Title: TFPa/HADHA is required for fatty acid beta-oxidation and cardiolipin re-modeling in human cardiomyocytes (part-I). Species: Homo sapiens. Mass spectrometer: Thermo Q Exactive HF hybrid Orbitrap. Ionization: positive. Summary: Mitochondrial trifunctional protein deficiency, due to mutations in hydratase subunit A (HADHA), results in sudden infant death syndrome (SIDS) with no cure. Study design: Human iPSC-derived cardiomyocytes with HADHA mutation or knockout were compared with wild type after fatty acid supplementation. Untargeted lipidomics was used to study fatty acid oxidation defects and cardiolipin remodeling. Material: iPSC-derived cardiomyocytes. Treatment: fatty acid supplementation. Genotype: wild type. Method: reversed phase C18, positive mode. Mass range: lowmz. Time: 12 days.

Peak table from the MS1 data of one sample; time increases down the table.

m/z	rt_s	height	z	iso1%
824.6525	398	9.3e5	1	48
693.5431	398	7.1e5	1	54
649.5167	398	5.5e5	1	54
575.5150	398	5.3e5	-	-
601.5642	398	3.8e5	-	-
778.5719	398	3.3e5	1	43
214.1469	398	1.8e5	-	-
632.5975	399	1.1e6	1	44
688.5875	399	8.8e5	-	-
419.3518	399	8.7e5	1	32
137.1233	399	3.5e5	-	-
590.5509	399	3.2e5	1	40
137.1266	399	2.2e5	-	-
569.4331	399	5.5e5	1	51
214.0337	399	1.8e5	-	-
576.5356	400	2.2e6	1	40
531.4766	400	6.9e5	1	38
619.5852	400	4.4e5	1	31
553.4592	400	1.2e6	1	37
689.5908	400	4.6e5	-	-
604.5666	400	4.5e5	1	47
492.4407	400	2.9e5	-	-
771.6374	400	2.2e5	-	-
842.6634	401	6.7e5	1	60
846.6226	401	3.5e5	-	-
130.1642	401	2.0e5	-	-
279.1735	402	2.0e5	-	-
214.1054	402	4.8e5	-	-
131.1624	402	2.4e6	-	-
656.6185	402	3.4e5	-	-
552.5072	402	2.0e5	-	-
269.2262	402	1.9e5	-	-
1160.0022	404	5.2e5	1	75
325.2204	404	4.8e5	-	-
670.6343	404	4.7e5	1	44
607.4699	404	4.2e5	-	-
649.4544	404	2.7e5	1	44
625.5164	404	2.6e5	1	44
198.1766	404	2.3e5	-	-
657.6219	404	2.2e5	-	-
646.5764	404	2.2e5	1	62
847.6256	404	2.1e5	-	-
652.6716	404	1.9e5	-	-
150.0267	405	2.1e6	-	-
601.5643	405	1.4e6	1	42
680.7029	405	1.1e6	1	52
313.2735	405	9.3e5	1	24
782.6057	405	8.8e5	-	-
551.5029	405	6.4e5	-	-
624.6415	405	5.8e5	1	40
651.5322	405	4.7e5	1	34
826.6683	405	4.7e5	-	-
1186.0170	405	3.5e5	1	91
464.3733	405	3.3e5	1	41
804.5876	405	3.2e5	-	-
350.2543	405	2.9e5	-	-
629.5502	405	2.5e5	-	-
623.6200	405	2.4e5	-	-
279.1447	405	2.4e5	-	-
615.5711	405	2.4e5	-	-
637.6358	405	2.3e5	-	-
761.5882	405	2.2e5	-	-
579.2926	405	2.1e5	-	-
642.6024	405	1.8e5	-	-
981.7716	405	1.8e5	-	-
135.0838	405	5.1e5	-	-
166.0976	406	3.1e5	-	-
129.1022	406	7.5e5	-	-
532.4394	406	3.5e5	-	-
868.6787	406	2.2e5	1	57
827.6698	406	2.1e5	-	-
758.2213	406	2.1e5	1	60
680.4800	406	1.8e5	-	-
419.3155	406	1.8e5	-	-
815.7000	407	1.4e6	1	63
690.6051	407	1.4e6	1	50
577.5187	407	1.0e6	1	48
640.5885	407	9.2e5	1	45
683.5012	407	8.6e5	1	41
732.6501	407	8.5e5	1	51
746.6660	407	8.3e5	1	49
341.3050	407	7.4e5	-	-
696.6503	407	6.7e5	1	47
689.5845	407	6.5e5	-	-
682.6345	407	6.4e5	1	43
339.2894	407	6.2e5	1	28
633.4856	407	5.5e5	1	33
645.5439	407	5.3e5	-	-
668.6177	407	3.6e5	1	36
675.4703	407	3.4e5	1	45
837.6820	407	3.3e5	-	-
595.5295	407	3.1e5	1	47
165.6399	407	1.9e5	-	-
789.6847	407	5.9e5	1	62
725.4860	407	3.8e5	1	32
718.6351	407	3.7e5	1	45
552.5715	408	6.5e5	-	-
688.5875	408	4.5e5	-	-
194.1173	408	3.5e5	-	-
704.6194	408	2.1e5	-	-
646.5489	409	2.4e5	1	24
693.5432	409	3.2e5	1	55
214.0326	409	1.8e5	-	-
774.6009	409	1.0e6	1	43
796.5830	409	3.1e5	-	-
553.5749	409	2.3e5	-	-
146.0634	409	1.9e5	-	-
810.6822	410	8.8e5	1	60
152.0473	410	3.0e5	-	-
832.6638	410	1.9e6	1	47
784.6655	410	7.3e5	-	-
603.5349	410	4.0e5	1	42
371.2405	410	2.7e5	-	-
594.5821	412	2.3e6	1	50
806.6481	412	1.7e6	1	44
616.5640	412	1.2e6	1	44
804.5881	412	1.1e6	1	47
576.5716	412	8.0e5	1	36
479.3926	412	7.5e5	-	-
826.5703	412	5.8e5	1	43
620.5976	412	5.1e5	1	43
666.6054	412	4.4e5	-	-
785.6695	412	3.9e5	-	-
681.6872	412	3.5e5	1	58
659.5019	412	3.4e5	1	43
708.6504	412	3.4e5	1	43
800.6161	412	3.3e5	1	51
722.6662	412	3.2e5	1	55
642.5794	412	3.2e5	-	-
393.2901	412	2.8e5	-	-
695.7028	412	2.1e5	1	51
156.1132	412	1.2e6	-	-
190.0501	412	1.9e5	-	-
808.6200	413	2.2e5	1	72
666.6930	413	2.0e5	-	-
149.0163	413	1.9e5	-	-
578.5873	414	1.4e6	1	40
801.6865	414	8.6e5	1	49
665.6922	414	3.1e5	-	-
824.6159	414	2.0e5	-	-
214.1016	414	9.2e5	-	-
214.0994	414	8.4e5	-	-
600.5689	414	3.2e5	1	45
628.6029	416	1.5e6	1	50
620.5978	416	1.2e6	1	34
642.5795	416	9.1e5	1	53
436.3418	416	8.4e5	1	25
664.5878	416	7.7e5	1	56
733.7187	416	6.2e5	1	62
669.5458	416	5.9e5	1	55
130.1614	416	3.9e5	-	-
690.6508	416	3.6e5	1	52
435.3217	416	3.2e5	1	40
747.7337	416	3.0e5	1	69
800.6530	416	3.0e5	-	-
493.4082	416	2.7e5	-	-
663.4537	416	2.6e5	-	-
750.5585	416	2.5e5	1	62
691.4185	416	2.5e5	-	-
537.3948	416	2.5e5	-	-
338.3418	416	2.3e5	-	-
432.2379	416	2.0e5	-	-
227.2064	416	2.0e5	-	-
823.6661	416	2.0e5	1	55
450.3575	416	1.8e5	-	-
269.2264	417	1.3e6	1	25
135.0838	417	5.0e5	-	-
602.5872	417	2.4e5	-	-
572.4586	418	2.0e5	1	51
214.1088	419	2.6e5	-	-
691.4180	420	1.9e5	-	-
342.1681	420	1.9e5	-	-
776.6519	420	1.8e5	-	-
303.1469	420	2.3e5	-	-
130.1617	421	4.2e5	-	-
130.1533	421	1.8e5	-	-
213.1910	422	2.3e5	-	-
216.9228	422	4.2e5	-	-
531.4884	422	2.6e5	2	61
1136.8028	422	2.1e5	1	50
164.9205	423	1.9e5	-	-
214.1019	424	7.5e5	-	-
160.0228	424	4.7e5	-	-
651.5327	424	4.2e5	1	46
130.1648	424	1.8e5	-	-
214.9542	425	2.1e5	-	-
894.7345	425	1.9e5	-	-
213.2305	425	1.8e5	-	-
1187.1919	425	1.3e6	1	32
664.5875	425	1.2e6	1	50
148.3966	425	1.0e6	-	-
1186.1887	425	1.0e6	-	-
310.3129	425	3.5e5	-	-
646.5772	425	3.4e5	-	-
893.7313	425	2.1e5	-	-
666.6872	426	1.8e6	1	43
637.6354	426	1.7e6	-	-
669.5432	426	1.2e6	1	49
652.6735	426	7.9e5	1	52
148.4004	426	6.3e5	-	-
631.5538	426	4.9e5	-	-
148.6474	426	4.3e5	-	-
651.6506	426	3.2e5	-	-
708.7337	426	2.9e5	1	54
148.6512	426	2.8e5	-	-
170.1725	426	2.6e5	-	-
153.8921	426	1.9e5	-	-
1005.8560	426	1.8e5	1	81
149.0200	426	3.0e5	-	-
522.4434	426	2.0e5	-	-
758.6056	428	8.7e5	1	46
688.6220	428	4.3e5	-	-
780.5880	428	4.0e5	-	-
666.6393	428	3.8e5	1	38
226.9513	428	3.5e5	-	-
121.0285	429	2.7e5	-	-
802.5696	429	2.8e5	1	42
279.1450	429	2.5e5	-	-
781.5908	429	1.9e5	-	-
135.0838	430	5.0e5	-	-
549.4623	430	2.5e5	-	-
548.4590	431	4.2e5	-	-
519.4748	431	3.5e5	1	37
784.6213	431	2.3e5	1	53
863.6980	431	1.8e5	-	-
653.5481	432	4.2e5	1	49
648.5932	432	2.4e5	1	59
156.1132	432	1.2e6	-	-
841.7164	432	8.1e5	1	46
760.5847	432	2.4e5	1	46
190.0500	432	2.2e5	-	-
203.9213	432	2.0e5	-	-
631.5654	432	2.0e5	1	40
953.5988	432	1.8e5	1	71
839.6888	433	7.6e5	-	-
895.6409	433	5.3e5	1	80
838.1841	433	5.1e5	1	26
130.1613	433	4.9e5	-	-
844.6791	433	2.2e5	-	-
866.6615	433	2.1e5	2	95
896.1417	434	1.9e5	-	-
897.1416	434	1.8e5	2	161
845.6824	434	1.9e5	-	-
130.1639	434	2.3e5	-	-
214.0706	435	2.6e5	-	-
695.5593	435	8.7e5	1	49
690.6037	435	7.4e5	1	63
646.5774	435	2.7e5	1	22
905.6697	435	2.4e5	-	-
130.1529	436	1.9e5	-	-
651.5327	436	3.6e5	1	48
664.5878	437	6.3e5	1	45
214.1088	437	2.6e5	-	-
149.0162	437	1.9e5	-	-
669.5435	437	6.6e5	1	52
214.0740	437	4.6e5	-	-
870.6948	437	2.0e5	1	26
130.1532	437	1.8e5	-	-
607.6141	438	2.3e5	1	42
577.5168	439	6.6e5	1	34
691.4180	439	2.1e5	-	-
135.0838	440	4.5e5	-	-
129.1023	440	5.9e5	-	-
213.2330	440	2.0e5	-	-
214.9512	440	1.9e5	-	-
214.0992	441	7.4e5	-	-
279.1736	441	2.3e5	-	-
214.1019	442	9.0e5	-	-
269.2263	442	6.5e5	1	23
130.1642	442	2.5e5	-	-
603.5326	442	6.0e5	1	34
537.3947	442	2.0e5	-	-
614.5720	443	1.5e6	1	48
121.0285	443	2.6e5	-	-
635.5008	443	2.5e5	-	-
579.5347	443	2.4e5	1	51
313.2737	443	2.3e5	-	-
419.3155	443	2.0e5	-	-
135.0838	444	5.1e5	-	-
607.6137	445	5.9e5	1	43
694.7184	445	2.6e5	1	47
645.5431	446	2.5e6	1	41
640.5876	446	2.0e6	1	43
605.5504	446	2.6e5	1	43
661.5170	446	2.2e5	-	-
480.3957	446	1.8e5	-	-
671.5599	447	3.5e5	-	-
150.0267	447	2.2e6	-	-
124.0870	447	3.2e5	-	-
692.6668	448	6.3e5	1	44
666.6032	448	4.5e5	1	51
580.6029	448	3.1e5	1	46
817.7157	448	2.9e5	1	43
706.6825	448	2.2e5	1	63
735.7339	449	1.9e6	1	55
156.1132	449	1.2e6	-	-
749.7494	449	9.5e5	1	46
834.6793	449	8.4e5	1	54
812.6973	449	5.0e5	1	77
728.5694	449	3.8e5	-	-
948.7627	449	3.1e5	1	46
721.7181	449	2.4e5	1	52
437.3455	449	1.9e5	-	-
195.1227	449	3.0e5	-	-
686.5852	450	3.0e5	1	40
269.2263	450	8.8e5	1	26
673.6208	450	1.8e5	-	-
729.5730	450	1.8e5	-	-
604.6026	451	1.5e6	1	38
709.7182	451	6.5e5	1	46
723.7340	451	2.7e5	1	57
666.6507	451	2.1e5	1	30
214.0697	452	2.4e5	-	-
130.1655	452	2.3e5	-	-
628.6003	453	7.2e5	1	39
654.6157	453	7.1e5	1	46
719.7386	453	5.8e5	1	53
733.7540	453	1.8e5	1	33
606.6184	453	2.4e6	1	43
693.7232	453	4.3e5	1	58
691.4180	453	2.8e5	-	-
279.1447	454	2.7e5	-	-
653.5476	455	1.9e5	-	-
369.3514	456	2.5e5	1	35
214.1086	456	1.8e5	-	-
130.1528	456	1.8e5	-	-
214.0705	458	1.9e5	-	-
545.5039	458	1.9e5	2	88
214.1474	458	1.8e5	-	-
213.2303	459	1.9e5	-	-
198.1767	460	2.3e5	-	-
135.0838	461	5.0e5	-	-
132.1383	462	7.9e5	1	5
672.6260	463	2.4e5	-	-
679.5642	463	2.0e5	1	34
432.2379	463	1.8e5	-	-
650.6443	463	2.9e5	1	41
547.4483	463	2.6e5	-	-
419.3153	463	2.0e5	-	-
523.4507	463	1.9e5	-	-
621.6294	464	1.6e6	-	-
692.6192	464	3.2e5	1	42
663.4531	464	2.4e5	-	-
697.5741	464	2.3e5	1	58
152.0473	464	2.6e5	-	-
201.1638	464	1.8e5	-	-
214.0704	464	2.5e5	-	-
149.0163	464	1.8e5	-	-
622.6329	465	6.3e5	1	22
189.1637	465	2.2e5	-	-
268.2186	465	1.8e5	-	-
708.7343	465	5.1e5	1	50
643.6110	465	3.9e5	1	38
145.1013	465	2.4e5	-	-
573.4645	466	3.0e5	1	45
130.1614	467	5.0e5	-	-
550.4745	468	1.2e6	1	50
142.0040	468	1.9e5	-	-
130.1644	468	2.4e5	-	-
135.0838	469	5.2e5	-	-
190.0503	469	1.9e5	-	-
214.0739	470	4.3e5	-	-
213.2323	470	1.8e5	-	-
214.9523	471	2.0e5	-	-
317.1149	471	6.4e5	-	-
216.9227	471	5.6e5	-	-
226.9513	471	4.6e5	-	-
338.3416	471	2.7e5	-	-
158.1539	471	2.4e5	-	-
658.6108	471	2.4e5	-	-
636.6288	471	2.1e5	1	56
450.3576	471	1.9e5	-	-
213.1615	472	3.0e5	-	-
214.1015	473	9.6e5	-	-
547.5062	474	6.2e5	1	41
537.3948	474	3.3e5	-	-
691.4185	474	3.1e5	-	-
371.2404	474	2.9e5	-	-
279.1735	474	2.8e5	-	-
580.2959	474	2.6e5	-	-
576.4899	474	2.1e5	1	50
214.0740	475	3.9e5	-	-
214.9533	476	2.1e5	-	-
213.2320	476	2.1e5	-	-
130.1613	477	4.4e5	-	-
213.1599	477	3.3e5	-	-
342.1677	478	2.1e5	-	-
605.5478	478	3.6e5	1	46
206.8939	479	2.1e5	-	-
164.9205	479	2.6e5	-	-
647.5586	480	3.8e5	-	-
814.6708	480	3.4e5	-	-
129.1023	480	6.5e5	-	-
213.1613	480	3.2e5	-	-
130.1535	480	2.7e5	-	-
149.0164	480	2.4e5	-	-
819.6257	480	2.3e5	1	59
196.1591	480	1.9e5	-	-
673.5737	481	2.0e5	-	-
642.6026	481	1.8e5	-	-
